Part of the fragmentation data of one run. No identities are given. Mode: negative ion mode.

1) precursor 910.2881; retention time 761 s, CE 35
Tall (>33%) | 812.4744, 850.4567, 791.0600, 781.7525, 820.2623
Medium (8-33%) | 640.2332, 568.3121

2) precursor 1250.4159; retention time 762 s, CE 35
Tall (>33%) | 677.2499, 545.2592
Medium (8-33%) | 455.0013
Short (<8%) | 736.9518, 719.0333, 383.2546, 963.3915, 634.9379

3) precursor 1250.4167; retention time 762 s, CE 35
Tall (>33%) | 677.3218, 545.2715
Medium (8-33%) | 455.1200
Short (<8%) | 718.9896, 383.1729, 737.2501, 736.6356

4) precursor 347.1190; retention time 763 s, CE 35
Tall (>33%) | 165.0356, 329.0630
Medium (8-33%) | 329.7320, 303.0477, 310.9028
Short (<8%) | 257.1948, 251.0175, 284.1182, 274.0384, 259.2814, 218.0525, 274.8335

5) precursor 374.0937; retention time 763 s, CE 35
Tall (>33%) | 356.2564, 311.1349, 292.9830, 276.1148
Medium (8-33%) | 221.0943, 148.9926, 232.8257
Short (<8%) | 189.9812, 245.2011, 190.9802, 247.8798, 208.1708, 340.8802, 339.4028, 206.8095, 251.0973, 173.0215

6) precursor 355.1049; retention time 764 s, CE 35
Tall (>33%) | 164.9497
Medium (8-33%) | 207.1807, 337.2382, 265.1848
Short (<8%) | 189.0825, 128.9926, 264.1409, 146.9799

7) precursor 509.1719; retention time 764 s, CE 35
Tall (>33%) | 165.0257
Short (<8%) | 408.0750, 166.9467, 163.0112

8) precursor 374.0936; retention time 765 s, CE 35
Tall (>33%) | 356.1933, 310.9380, 292.9267
Medium (8-33%) | 238.1005, 221.2207, 253.2119, 283.1309, 237.0304
Short (<8%) | 284.1305, 262.7293, 259.1805, 281.2639, 149.0398

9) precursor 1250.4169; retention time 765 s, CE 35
Tall (>33%) | 677.2226, 545.2420
Medium (8-33%) | 454.9104
Short (<8%) | 678.2252, 718.9932, 736.9784, 963.2054, 1023.1205, 546.2238, 634.8239

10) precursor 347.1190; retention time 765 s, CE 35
Tall (>33%) | 328.9796
Medium (8-33%) | 165.0866, 303.1801
Short (<8%) | 293.1367, 215.1624, 148.8431, 310.7348, 187.0848, 284.1646, 259.9016, 220.8425, 256.9229

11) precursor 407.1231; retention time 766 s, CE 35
Tall (>33%) | 344.0394
Medium (8-33%) | 361.0849, 317.0379, 334.9818, 226.8197, 278.8858
Short (<8%) | 217.0997, 371.2098, 363.2831, 295.2043, 305.9160, 254.1459, 345.0899, 195.2228, 205.0856

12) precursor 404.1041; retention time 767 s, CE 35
Tall (>33%) | 342.2926
Medium (8-33%) | 179.0599, 317.1231, 387.3211, 242.2129

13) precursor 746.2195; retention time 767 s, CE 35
Tall (>33%) | 404.0955, 396.2201, 701.3646, 538.3028, 673.6010
Medium (8-33%) | 509.6971

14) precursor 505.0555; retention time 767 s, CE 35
Tall (>33%) | 163.0074, 487.0898
Medium (8-33%) | 323.0767, 443.1119, 442.1177, 325.1635, 342.1219, 165.0425, 485.9686, 249.0037
Short (<8%) | 250.0847, 324.2980, 179.8940, 322.2070, 310.6624, 339.3495, 221.9340, 259.0345, 343.3370, 459.2215, 474.4876, 189.2141

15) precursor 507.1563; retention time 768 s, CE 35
Tall (>33%) | 164.9970
Short (<8%) | 162.9421

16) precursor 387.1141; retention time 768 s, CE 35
Tall (>33%) | 341.1736

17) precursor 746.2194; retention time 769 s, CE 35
Tall (>33%) | 584.3754, 403.8609, 681.6880, 267.1778, 531.3447

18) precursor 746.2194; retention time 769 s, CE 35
Tall (>33%) | 404.0527, 573.2836, 501.3389
Medium (8-33%) | 239.8949, 403.2593

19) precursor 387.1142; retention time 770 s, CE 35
Tall (>33%) | 341.1302

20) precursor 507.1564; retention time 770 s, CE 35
Tall (>33%) | 165.0641

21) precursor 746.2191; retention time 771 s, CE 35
Tall (>33%) | 285.1789, 567.1356, 405.5375, 728.6511

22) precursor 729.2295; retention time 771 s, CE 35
Tall (>33%) | 666.2726, 443.3052
Medium (8-33%) | 477.1700, 425.4097

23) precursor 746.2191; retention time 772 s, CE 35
Tall (>33%) | 285.2990, 586.0638

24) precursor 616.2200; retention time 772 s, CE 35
Tall (>33%) | 274.0675

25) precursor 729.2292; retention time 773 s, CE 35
Tall (>33%) | 387.2099, 446.1816, 666.3917, 566.1711, 355.0347
Medium (8-33%) | 665.4659, 385.2163

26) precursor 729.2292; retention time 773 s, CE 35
Tall (>33%) | 355.2226, 667.1415

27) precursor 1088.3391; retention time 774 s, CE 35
Tall (>33%) | 1067.7500

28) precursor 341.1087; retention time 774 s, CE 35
Tall (>33%) | 179.0440
Medium (8-33%) | 160.9531, 143.0307, 113.0226
Short (<8%) | 100.9626, 131.0979, 148.9744

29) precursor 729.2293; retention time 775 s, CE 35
Tall (>33%) | 686.0806, 386.4932, 355.9534
Medium (8-33%) | 385.3430

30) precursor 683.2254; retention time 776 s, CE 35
Tall (>33%) | 341.2233

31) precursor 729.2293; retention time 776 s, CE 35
Tall (>33%) | 712.1024, 520.0020
Medium (8-33%) | 388.3647

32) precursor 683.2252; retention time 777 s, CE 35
Tall (>33%) | 341.2146

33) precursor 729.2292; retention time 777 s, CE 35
Tall (>33%) | 712.2307
Medium (8-33%) | 646.3228, 711.0198

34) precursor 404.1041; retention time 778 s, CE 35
Tall (>33%) | 242.1712, 243.1790, 341.0911, 343.3713

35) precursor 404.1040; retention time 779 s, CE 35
Tall (>33%) | 343.1975, 342.0930
Medium (8-33%) | 244.1147

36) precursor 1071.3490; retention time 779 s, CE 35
Tall (>33%) | 821.9254

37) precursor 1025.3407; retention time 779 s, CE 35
Tall (>33%) | 482.1990, 989.7976

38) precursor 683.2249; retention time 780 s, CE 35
Tall (>33%) | 342.1717, 341.1340

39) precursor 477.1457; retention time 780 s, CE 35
Tall (>33%) | 135.0186
Short (<8%) | 233.7021

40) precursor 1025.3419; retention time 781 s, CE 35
Tall (>33%) | 893.2240

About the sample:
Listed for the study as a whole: Petroselinum crispum, blank sample
Mass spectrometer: LTQ-FT (Thermo Fisher Scientific)
This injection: cultivar: Paramount; organism: Petroselinum crispum; treatment: cultivation shelf grown
Project: LC-MS analysis of parsley
